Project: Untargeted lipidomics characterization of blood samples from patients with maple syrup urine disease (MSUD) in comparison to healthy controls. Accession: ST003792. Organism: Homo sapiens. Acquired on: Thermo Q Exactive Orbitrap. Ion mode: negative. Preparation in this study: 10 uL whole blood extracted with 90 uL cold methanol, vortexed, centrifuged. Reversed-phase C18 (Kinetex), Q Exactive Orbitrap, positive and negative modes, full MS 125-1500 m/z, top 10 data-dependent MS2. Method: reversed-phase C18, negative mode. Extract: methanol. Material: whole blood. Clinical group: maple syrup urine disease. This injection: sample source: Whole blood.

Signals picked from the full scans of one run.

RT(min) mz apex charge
2.54 858.551 1.6e4 -
2.54 653.536 1.3e4 -
2.55 888.561 1.8e5 1
2.55 886.545 1.4e5 1
2.55 890.576 1.1e5 1
2.55 293.212 1.7e4 -
2.55 163.060 1.5e4 -
2.55 227.015 1.3e4 -
2.56 415.307 1.4e5 1
2.56 761.546 1.1e5 1
2.56 351.252 6.6e4 -
2.56 599.545 5.0e4 1
2.56 622.410 3.6e4 -
2.56 784.477 3.2e4 -
2.56 847.553 3.1e4 -
2.56 729.472 2.8e4 -
2.56 775.562 2.6e4 1
2.56 203.029 2.0e4 -
2.56 644.393 1.9e4 -
2.56 475.380 1.8e4 -
2.56 270.216 1.8e4 -
2.56 637.560 1.8e4 -
2.56 259.155 1.2e4 -
2.57 736.478 8.1e4 1
2.57 840.503 5.5e4 -
2.57 719.889 5.2e4 -
2.57 588.367 1.6e4 -
2.57 232.975 1.1e4 -
2.58 490.330 9.5e4 1
2.58 357.280 6.7e4 1
2.58 501.344 2.5e4 -
2.58 917.661 2.2e4 -
2.58 408.268 2.0e4 -
2.58 157.050 1.8e4 -
2.58 463.286 1.6e4 -
2.58 576.367 1.6e4 -
2.59 786.493 1.7e5 -
2.59 403.264 1.2e5 1
2.59 360.193 1.1e5 -
2.59 477.359 5.5e4 1
